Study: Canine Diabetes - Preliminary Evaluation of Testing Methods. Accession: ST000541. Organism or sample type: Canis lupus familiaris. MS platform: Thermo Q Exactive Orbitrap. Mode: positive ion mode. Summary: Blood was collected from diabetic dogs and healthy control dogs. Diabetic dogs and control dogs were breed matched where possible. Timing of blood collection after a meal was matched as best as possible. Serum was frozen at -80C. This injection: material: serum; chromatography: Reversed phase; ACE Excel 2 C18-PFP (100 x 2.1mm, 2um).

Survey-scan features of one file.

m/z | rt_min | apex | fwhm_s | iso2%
171.1487 | 1.38 | 1.9e5 | 74 | -
157.0857 | 1.38 | 1.8e5 | 64 | -
170.0243 | 1.39 | 4.0e5 | 3 | -
188.0346 | 1.39 | 3.6e5 | 2 | -
111.0391 | 1.39 | 2.7e5 | 13 | -
74.0233 | 1.39 | 1.8e5 | 3 | -
123.0477 | 1.39 | 1.6e5 | 4 | -
229.1175 | 1.39 | 2.3e5 | 2 | -
114.0661 | 1.39 | 6.2e5 | 7 | -
167.0566 | 1.39 | 1.8e5 | 7 | -
212.1022 | 1.40 | 1.7e5 | 3 | -
171.5336 | 1.41 | 1.1e6 | 3 | -
183.0418 | 1.41 | 1.7e5 | 3 | -
209.0552 | 1.41 | 2.9e5 | 3 | -
208.0939 | 1.41 | 2.4e5 | 2 | -
136.0616 | 1.41 | 1.9e5 | 3 | -
162.5282 | 1.41 | 1.8e5 | 3 | -
170.5144 | 1.41 | 1.8e5 | 3 | -
176.0550 | 1.42 | 2.6e5 | 3 | -
131.0450 | 1.43 | 7.5e5 | 3 | -
174.0384 | 1.43 | 1.7e5 | 3 | -
156.0627 | 1.44 | 1.0e6 | 3 | -
150.0771 | 1.44 | 1.7e5 | 2 | -
129.0519 | 1.45 | 6.3e5 | 3 | -
186.9805 | 1.47 | 2.4e5 | 79 | -
161.9689 | 1.47 | 1.8e5 | 74 | -
178.0859 | 1.48 | 1.6e5 | 4 | -
154.0973 | 1.49 | 4.2e5 | 3 | -
137.0266 | 1.49 | 2.9e5 | 3 | -
159.0761 | 1.50 | 2.5e5 | 3 | -
131.0338 | 1.50 | 2.0e5 | 3 | -
413.1629 | 1.51 | 2.1e5 | 5 | -
108.5363 | 1.51 | 2.1e5 | 5 | -
569.1805 | 1.52 | 5.8e5 | 3 | -
112.0869 | 1.52 | 3.8e5 | 3 | -
83.0603 | 1.52 | 1.2e6 | 5 | -
296.0843 | 1.52 | 1.1e6 | 4 | -
100.0327 | 1.52 | 4.1e5 | 57 | -
358.0549 | 1.52 | 3.9e5 | 3 | -
143.0580 | 1.52 | 2.1e5 | 3 | -
124.0504 | 1.52 | 9.3e5 | 3 | -
181.0525 | 1.52 | 7.4e5 | 3 | 6
293.0761 | 1.52 | 2.7e5 | 3 | -
320.1077 | 1.53 | 1.8e5 | 3 | -
125.0597 | 1.53 | 1.9e5 | 163 | -
517.1882 | 1.54 | 5.4e5 | 3 | -
114.0661 | 1.54 | 3.6e5 | 5 | -
124.0629 | 1.55 | 1.1e6 | 3 | -
539.1700 | 1.55 | 1.8e5 | 2 | -
266.0738 | 1.56 | 2.0e5 | 3 | -
149.0813 | 1.56 | 2.0e5 | 4 | -
116.5282 | 1.57 | 1.8e5 | 3 | -
158.1172 | 1.57 | 6.2e5 | 4 | -
167.0924 | 1.59 | 7.1e5 | 3 | -
269.1237 | 1.62 | 2.3e5 | 4 | -
97.0284 | 1.65 | 3.3e5 | 45 | -
83.0216 | 1.65 | 2.2e5 | 11 | -
118.0498 | 1.65 | 3.4e5 | 4 | -
155.0812 | 1.66 | 2.7e5 | 3 | -
103.0501 | 1.68 | 2.7e5 | 35 | -
125.0319 | 1.68 | 1.7e5 | 3 | -
150.0581 | 1.69 | 1.2e6 | 4 | 4
172.0399 | 1.69 | 6.0e5 | 4 | 5
171.0624 | 1.69 | 2.8e5 | 3 | -
195.1157 | 1.69 | 2.2e5 | 5 | -
130.0337 | 1.70 | 2.7e5 | 3 | -
162.0757 | 1.70 | 1.3e6 | 3 | -
184.0577 | 1.70 | 1.8e5 | 4 | -
120.0654 | 1.71 | 2.6e5 | 4 | -
142.0385 | 1.73 | 1.8e5 | 4 | -
163.0597 | 1.74 | 3.2e5 | 7 | -
145.0492 | 1.74 | 7.0e5 | 4 | -
144.5411 | 1.74 | 6.6e5 | 3 | -
85.0284 | 1.74 | 4.1e5 | 91 | -
209.1014 | 1.74 | 3.0e5 | 3 | -
254.1591 | 1.74 | 2.8e5 | 3 | -
439.1778 | 1.74 | 2.6e5 | 2 | -
293.0535 | 1.74 | 2.6e5 | 3 | -
309.0259 | 1.74 | 2.2e5 | 3 | -
165.0544 | 1.74 | 4.2e5 | 4 | -
180.0862 | 1.74 | 2.2e5 | 4 | -
148.0965 | 1.75 | 6.8e5 | 4 | -
258.1078 | 1.75 | 2.9e5 | 3 | -
162.5517 | 1.75 | 1.7e5 | 3 | -
197.5543 | 1.76 | 2.0e5 | 3 | -
143.5390 | 1.77 | 6.6e5 | 3 | -
178.5414 | 1.77 | 3.5e5 | 3 | -
208.0633 | 1.77 | 3.3e5 | 3 | -
146.0415 | 1.77 | 3.1e5 | 4 | -
125.5285 | 1.77 | 2.7e5 | 4 | -
114.0206 | 1.77 | 2.6e5 | 4 | -
259.0918 | 1.77 | 7.1e5 | 2 | -
120.5363 | 1.77 | 4.0e5 | 3 | -
232.0122 | 1.77 | 3.3e5 | 3 | -
185.0302 | 1.77 | 2.4e5 | 3 | -
123.0258 | 1.77 | 5.2e5 | 4 | -
229.9741 | 1.77 | 5.0e5 | 4 | 6
270.9995 | 1.77 | 3.3e5 | 3 | -
190.0818 | 1.77 | 2.9e5 | 3 | -
135.0356 | 1.77 | 2.1e5 | 4 | -
252.9873 | 1.77 | 1.7e5 | 3 | -
84.0443 | 1.78 | 5.2e5 | 4 | -
109.0284 | 1.78 | 4.9e5 | 4 | -
111.5311 | 1.78 | 4.5e5 | 4 | -
100.0231 | 1.78 | 4.2e5 | 4 | -
114.0661 | 1.78 | 4.1e5 | 21 | -
214.0017 | 1.78 | 3.0e5 | 4 | -
189.0866 | 1.78 | 1.6e5 | 3 | -
226.0792 | 1.78 | 2.9e5 | 2 | -
145.1333 | 1.78 | 3.4e5 | 3 | -
142.0974 | 1.80 | 5.6e5 | 3 | -
130.0861 | 1.81 | 2.3e5 | 5 | -
200.0913 | 1.82 | 1.3e6 | 4 | -
129.0547 | 1.83 | 3.3e5 | 43 | -
110.0600 | 1.83 | 1.8e5 | 3 | -
116.0705 | 1.84 | 1.3e6 | 5 | -
138.0522 | 1.84 | 3.1e5 | 4 | -
154.0472 | 1.85 | 9.9e5 | 4 | -
150.0542 | 1.85 | 3.1e5 | 3 | -
115.0284 | 1.85 | 2.7e5 | 5 | -
177.1230 | 1.85 | 1.8e5 | 4 | -
145.5126 | 1.87 | 2.4e5 | 4 | -
210.0604 | 1.87 | 2.7e5 | 4 | -
129.0180 | 1.87 | 2.4e5 | 4 | -
172.9426 | 1.88 | 1.8e5 | 18 | -
121.0719 | 1.90 | 1.9e5 | 9 | -
195.9583 | 1.90 | 2.0e5 | 17 | -
175.1074 | 1.92 | 2.7e5 | 3 | -
114.0661 | 1.95 | 2.5e5 | 10 | -
128.0704 | 1.96 | 1.2e6 | 3 | -
126.5237 | 1.96 | 2.4e5 | 3 | -
160.0307 | 1.96 | 2.2e5 | 5 | -
220.9976 | 1.96 | 2.0e5 | 3 | -
138.0427 | 1.96 | 6.7e5 | 3 | -
273.0836 | 1.96 | 5.8e5 | 2 | -
109.0759 | 1.96 | 3.4e5 | 3 | -
175.0015 | 1.97 | 2.3e5 | 7 | -
183.0510 | 1.97 | 2.1e5 | 3 | -
152.0703 | 1.97 | 7.4e5 | 3 | -
109.5204 | 1.98 | 2.8e5 | 4 | -
131.0813 | 2.02 | 4.2e5 | 4 | -
156.0690 | 2.02 | 1.7e5 | 3 | -
161.0239 | 2.03 | 4.5e5 | 3 | -
188.1277 | 2.03 | 2.1e5 | 3 | -
121.0318 | 2.03 | 1.9e5 | 3 | -
139.0425 | 2.03 | 1.9e5 | 3 | -
157.0969 | 2.05 | 6.5e5 | 4 | -
188.0913 | 2.08 | 3.0e5 | 3 | -
189.0065 | 2.08 | 5.7e5 | 3 | -
122.0362 | 2.08 | 5.5e5 | 3 | -
342.0598 | 2.08 | 2.5e5 | 3 | -
280.0896 | 2.08 | 1.1e6 | 4 | -
143.0580 | 2.08 | 4.8e5 | 3 | -
204.9789 | 2.08 | 4.6e5 | 3 | -
537.1904 | 2.08 | 3.7e5 | 3 | -
105.0546 | 2.08 | 3.4e5 | 3 | -
207.0172 | 2.08 | 2.5e5 | 3 | -
304.1133 | 2.08 | 1.8e5 | 4 | -
171.0395 | 2.08 | 1.7e5 | 4 | -
113.0309 | 2.09 | 3.8e5 | 4 | -
485.1982 | 2.12 | 1.3e6 | 2 | 5
182.0299 | 2.12 | 5.0e5 | 3 | -
134.0267 | 2.12 | 3.2e5 | 3 | -
455.1876 | 2.14 | 1.3e6 | 2 | 4
98.0599 | 2.15 | 1.9e5 | 4 | -
138.0522 | 2.16 | 4.9e5 | 3 | -
477.1692 | 2.16 | 3.0e5 | 2 | -
250.0790 | 2.16 | 9.2e5 | 3 | -
142.0857 | 2.16 | 5.9e5 | 3 | -
142.9618 | 2.17 | 1.6e5 | 3 | -
190.1178 | 2.17 | 6.1e5 | 3 | -
203.1383 | 2.17 | 4.1e5 | 3 | -
169.0333 | 2.18 | 3.4e5 | 2 | -
79.5195 | 2.18 | 1.9e5 | 74 | -
216.0537 | 2.18 | 5.1e5 | 4 | -
90.0549 | 2.18 | 4.8e5 | 7 | -
70.0125 | 2.18 | 1.0e6 | 59 | -
115.0504 | 2.18 | 3.1e5 | 5 | -
127.0388 | 2.18 | 2.9e5 | 12 | -
232.0263 | 2.18 | 2.2e5 | 3 | -
154.0468 | 2.19 | 7.4e5 | 4 | -
176.0656 | 2.19 | 2.2e5 | 3 | -
83.0603 | 2.19 | 1.1e6 | 13 | -
110.0086 | 2.19 | 2.0e5 | 75 | -
123.0440 | 2.19 | 2.0e5 | 52 | -
263.1955 | 2.19 | 2.6e5 | 3 | -
242.0813 | 2.20 | 8.5e5 | 5 | -
152.0315 | 2.20 | 4.0e5 | 4 | -
88.0392 | 2.21 | 2.7e5 | 7 | -
146.0809 | 2.22 | 7.7e5 | 4 | -
221.0915 | 2.22 | 3.3e5 | 3 | -
89.0345 | 2.23 | 2.7e5 | 102 | -
120.0203 | 2.25 | 1.2e6 | 3 | -
129.0259 | 2.25 | 8.0e5 | 3 | -
174.9911 | 2.25 | 5.4e5 | 3 | -
218.9580 | 2.25 | 2.5e5 | 3 | -
102.0267 | 2.25 | 2.1e5 | 3 | -
181.0084 | 2.25 | 2.0e5 | 3 | -
99.5072 | 2.25 | 2.0e5 | 3 | -
156.9803 | 2.25 | 2.0e5 | 4 | -
160.1330 | 2.25 | 3.5e5 | 6 | -
108.5125 | 2.25 | 1.2e6 | 3 | -
119.0338 | 2.25 | 5.7e5 | 3 | -
202.9858 | 2.25 | 3.8e5 | 3 | -
147.0124 | 2.25 | 3.8e5 | 2 | -
141.0155 | 2.25 | 3.2e5 | 3 | -
213.9791 | 2.25 | 3.2e5 | 3 | -
198.0071 | 2.25 | 3.0e5 | 3 | -
105.0367 | 2.25 | 1.9e5 | 3 | -
275.0067 | 2.25 | 1.9e5 | 2 | -
138.0073 | 2.25 | 1.7e5 | 3 | -
487.1776 | 2.26 | 3.1e5 | 3 | -
84.0808 | 2.26 | 2.5e5 | 5 | -
140.0229 | 2.27 | 6.0e5 | 3 | -
261.0275 | 2.27 | 1.9e5 | 3 | -
266.0740 | 2.29 | 3.5e5 | 4 | -
113.0708 | 2.29 | 3.4e5 | 4 | -
122.5379 | 2.29 | 2.1e5 | 4 | -
133.0332 | 2.30 | 1.2e6 | 2 | -
87.0441 | 2.30 | 8.7e5 | 4 | -
101.5229 | 2.30 | 6.9e5 | 4 | -
105.0546 | 2.30 | 6.2e5 | 3 | 18
113.0309 | 2.30 | 1.3e6 | 4 | -
204.9789 | 2.30 | 6.4e5 | 3 | -
144.5411 | 2.30 | 5.5e5 | 3 | -
207.0171 | 2.30 | 5.3e5 | 4 | -
153.0631 | 2.30 | 3.1e5 | 3 | -
149.0182 | 2.30 | 2.0e5 | 3 | -
176.0513 | 2.30 | 2.0e5 | 2 | -
184.0277 | 2.30 | 1.7e5 | 4 | -
147.0761 | 2.35 | 9.3e5 | 4 | -
129.0656 | 2.35 | 5.6e5 | 4 | -
86.0600 | 2.35 | 3.2e5 | 9 | -
164.9478 | 2.35 | 1.8e5 | 69 | -
83.0216 | 2.38 | 2.8e5 | 10 | -
166.9859 | 2.39 | 1.7e5 | 15 | -
120.0236 | 2.41 | 3.3e5 | 10 | -
125.0024 | 2.41 | 2.3e5 | 70 | -
99.0032 | 2.41 | 2.9e5 | 68 | -
203.1385 | 2.42 | 1.3e6 | 2 | -
155.0812 | 2.43 | 2.8e5 | 2 | -
139.9631 | 2.43 | 3.8e5 | 298 | -
164.1468 | 2.44 | 1.7e5 | 1 | -
70.0126 | 2.44 | 1.1e6 | 16 | -
96.1591 | 2.44 | 7.0e5 | 2 | -
91.1131 | 2.44 | 5.5e5 | 1 | -
175.0218 | 2.44 | 2.4e5 | 2 | -
140.1516 | 2.44 | 1.8e5 | 1 | -
234.0645 | 2.45 | 2.4e5 | 2 | -
285.1779 | 2.45 | 1.7e5 | 3 | -
83.0603 | 2.45 | 9.3e5 | 3 | -
81.5206 | 2.45 | 8.0e5 | 2 | -
160.1032 | 2.45 | 2.6e5 | 4 | -
263.1956 | 2.46 | 7.2e5 | 4 | -
73.0281 | 2.46 | 3.1e5 | 5 | -
176.0908 | 2.46 | 2.7e5 | 1 | -
216.0537 | 2.46 | 9.8e5 | 5 | -
347.1480 | 2.46 | 3.9e5 | 4 | -
191.0547 | 2.46 | 1.9e5 | 3 | -
91.1131 | 2.47 | 1.1e6 | 5 | -
432.2373 | 2.47 | 4.8e5 | 3 | -
232.0263 | 2.47 | 3.6e5 | 5 | -
213.0364 | 2.47 | 2.3e5 | 2 | -
119.0896 | 2.47 | 2.2e5 | 7 | -
75.0312 | 2.47 | 5.3e5 | 5 | -
137.1180 | 2.47 | 5.3e5 | 5 | -
301.1422 | 2.47 | 1.8e5 | 2 | -
126.9896 | 2.48 | 2.1e5 | 236 | -
74.0601 | 2.48 | 2.0e5 | 97 | -
87.0934 | 2.49 | 2.8e5 | 3 | -
132.2594 | 2.49 | 8.9e5 | 2 | -
176.0657 | 2.49 | 5.3e5 | 4 | -
131.9421 | 2.49 | 7.5e5 | 2 | -
70.0126 | 2.50 | 1.0e6 | 3 | -
188.0540 | 2.50 | 1.1e6 | 4 | -
128.0705 | 2.51 | 1.8e5 | 191 | -
127.0388 | 2.51 | 2.5e5 | 215 | -
106.9919 | 2.52 | 2.4e5 | 192 | -
79.5195 | 2.52 | 2.1e5 | 3 | -
143.1064 | 2.53 | 1.8e5 | 149 | -
100.0392 | 2.53 | 2.2e5 | 198 | -
132.1412 | 2.54 | 1.2e6 | 1 | -
114.0663 | 2.54 | 2.4e5 | 39 | -
129.0547 | 2.55 | 2.3e5 | 119 | -
127.0752 | 2.56 | 2.6e5 | 216 | -
135.9452 | 2.58 | 2.4e5 | 270 | -
132.0604 | 2.58 | 2.1e5 | 1 | -
157.0969 | 2.60 | 2.1e5 | 4 | -
130.0862 | 2.60 | 2.3e5 | 5 | -
129.0908 | 2.60 | 1.9e5 | 204 | -
88.0757 | 2.60 | 2.3e5 | 221 | -
294.1540 | 2.64 | 2.9e5 | 5 | -
203.0075 | 2.68 | 3.9e5 | 4 | -
226.0833 | 2.68 | 3.7e5 | 4 | -
113.0344 | 2.75 | 4.3e5 | 4 | -
245.0762 | 2.75 | 1.7e5 | 4 | -
280.0896 | 2.81 | 5.3e5 | 4 | -
121.0395 | 2.84 | 3.9e5 | 4 | -
202.1068 | 2.87 | 1.8e5 | 5 | -
158.1537 | 2.90 | 2.3e5 | 6 | -
114.0549 | 2.91 | 9.3e5 | 5 | -
294.1539 | 2.93 | 6.5e5 | 5 | -
116.1069 | 2.94 | 2.6e5 | 7 | -
145.0492 | 2.94 | 2.0e5 | 193 | -
129.0656 | 2.95 | 7.4e5 | 4 | -
188.1277 | 2.98 | 3.5e5 | 6 | -
151.0389 | 3.00 | 9.2e5 | 4 | -
194.0842 | 3.00 | 2.8e5 | 4 | -
105.0032 | 3.10 | 2.8e5 | 70 | -
185.0917 | 3.10 | 2.3e5 | 5 | -
156.0653 | 3.10 | 1.9e5 | 5 | -
113.0596 | 3.15 | 5.9e5 | 33 | -
153.0519 | 3.15 | 4.4e5 | 6 | -
131.0701 | 3.17 | 2.2e5 | 16 | -
171.1488 | 3.21 | 2.6e5 | 33 | -
194.0840 | 3.30 | 3.1e5 | 4 | -
210.0828 | 3.33 | 3.6e5 | 3 | -
162.0071 | 3.33 | 2.5e5 | 188 | -
111.0391 | 3.33 | 1.7e5 | 8 | -
147.0437 | 3.33 | 7.3e5 | 4 | -
220.0365 | 3.33 | 4.7e5 | 3 | -
282.0048 | 3.33 | 1.9e5 | 5 | -
118.9425 | 3.34 | 1.2e6 | 273 | -
266.0327 | 3.34 | 7.8e5 | 5 | -
119.0489 | 3.34 | 7.5e5 | 5 | -
363.1538 | 3.34 | 5.4e5 | 3 | -
114.0662 | 3.34 | 1.7e5 | 41 | -
91.0535 | 3.34 | 1.6e5 | 4 | -
171.0745 | 3.34 | 5.7e5 | 4 | -
107.0486 | 3.34 | 4.1e5 | 5 | -
142.0954 | 3.34 | 3.3e5 | 4 | -
226.0449 | 3.34 | 2.2e5 | 3 | -
189.1043 | 3.34 | 2.4e5 | 4 | -
385.1355 | 3.34 | 2.2e5 | 3 | -
83.0603 | 3.35 | 9.4e5 | 7 | -
208.0994 | 3.35 | 2.7e5 | 4 | -
97.0284 | 3.36 | 2.1e5 | 138 | -
168.0628 | 3.38 | 1.7e5 | 4 | -
146.0809 | 3.42 | 2.1e5 | 8 | -
187.0395 | 3.43 | 2.3e5 | 4 | -
229.1177 | 3.51 | 2.1e5 | 5 | -
148.0965 | 3.51 | 2.6e5 | 5 | -
175.0396 | 3.54 | 1.9e5 | 4 | -
282.1189 | 3.59 | 5.4e5 | 5 | -
159.1125 | 3.68 | 2.6e5 | 6 | -
192.1590 | 3.69 | 1.7e5 | 8 | -
215.1103 | 3.71 | 2.4e5 | 5 | -
144.0653 | 3.76 | 3.3e5 | 7 | -
221.0915 | 3.78 | 3.8e5 | 5 | -
136.9530 | 3.81 | 1.1e6 | 193 | -
161.9689 | 3.81 | 2.0e5 | 195 | -
204.1338 | 3.92 | 5.7e5 | 5 | -
157.9736 | 3.93 | 2.2e5 | 201 | -
176.0737 | 3.99 | 1.7e5 | 6 | -
148.0966 | 4.02 | 5.5e5 | 6 | -
141.0519 | 4.03 | 3.0e5 | 5 | -
126.0660 | 4.12 | 1.0e6 | 5 | -
242.1128 | 4.12 | 5.6e5 | 5 | -
121.0719 | 4.14 | 2.2e5 | 54 | -
264.9682 | 4.17 | 5.4e5 | 14 | -
172.0965 | 4.17 | 2.6e5 | 5 | -
234.9642 | 4.17 | 1.8e5 | 14 | -
269.9735 | 4.18 | 2.0e5 | 13 | -
292.9630 | 4.18 | 1.6e5 | 13 | -
287.9841 | 4.19 | 4.2e5 | 13 | -
326.9723 | 4.19 | 1.8e5 | 13 | -
151.0962 | 4.22 | 2.7e5 | 6 | -
173.0781 | 4.22 | 6.1e5 | 6 | -
155.0812 | 4.23 | 4.2e5 | 7 | -
203.1385 | 4.36 | 2.0e5 | 6 | -
200.0913 | 4.40 | 1.6e5 | 6 | -
185.1645 | 4.42 | 1.9e5 | 12 | -
166.9860 | 4.61 | 3.2e5 | 181 | -
206.1274 | 4.61 | 2.0e5 | 8 | -
226.1044 | 4.62 | 1.9e5 | 8 | -
125.0024 | 4.63 | 2.7e5 | 188 | -
151.0612 | 4.65 | 3.0e5 | 7 | -
115.0390 | 4.66 | 3.1e5 | 14 | -
173.0431 | 4.67 | 3.0e5 | 8 | -
144.0653 | 4.81 | 2.5e5 | 13 | -
79.5195 | 4.82 | 1.7e5 | 155 | -
100.1120 | 4.83 | 2.2e5 | 7 | -
97.0076 | 4.88 | 1.8e5 | 187 | -
145.1333 | 4.94 | 2.5e5 | 14 | -
134.9866 | 4.94 | 2.7e5 | 193 | -
130.9651 | 4.95 | 9.8e5 | 198 | -
116.9661 | 4.95 | 6.2e5 | 246 | -
126.9980 | 4.95 | 4.6e5 | 192 | -
152.9971 | 4.95 | 2.5e5 | 191 | -
144.9919 | 4.95 | 2.0e5 | 215 | -
101.0790 | 4.97 | 3.6e5 | 14 | -
105.0032 | 5.11 | 3.0e5 | 120 | -
144.9609 | 5.12 | 1.7e5 | 187 | -
164.9478 | 5.14 | 2.4e5 | 185 | -
83.0216 | 5.21 | 4.5e5 | 89 | -
99.0033 | 5.28 | 3.7e5 | 187 | -
128.0191 | 5.59 | 5.0e5 | 278 | -
222.0789 | 5.59 | 4.9e5 | 8 | -
130.0497 | 5.59 | 2.1e5 | 10 | -
152.0704 | 5.61 | 4.1e5 | 7 | -
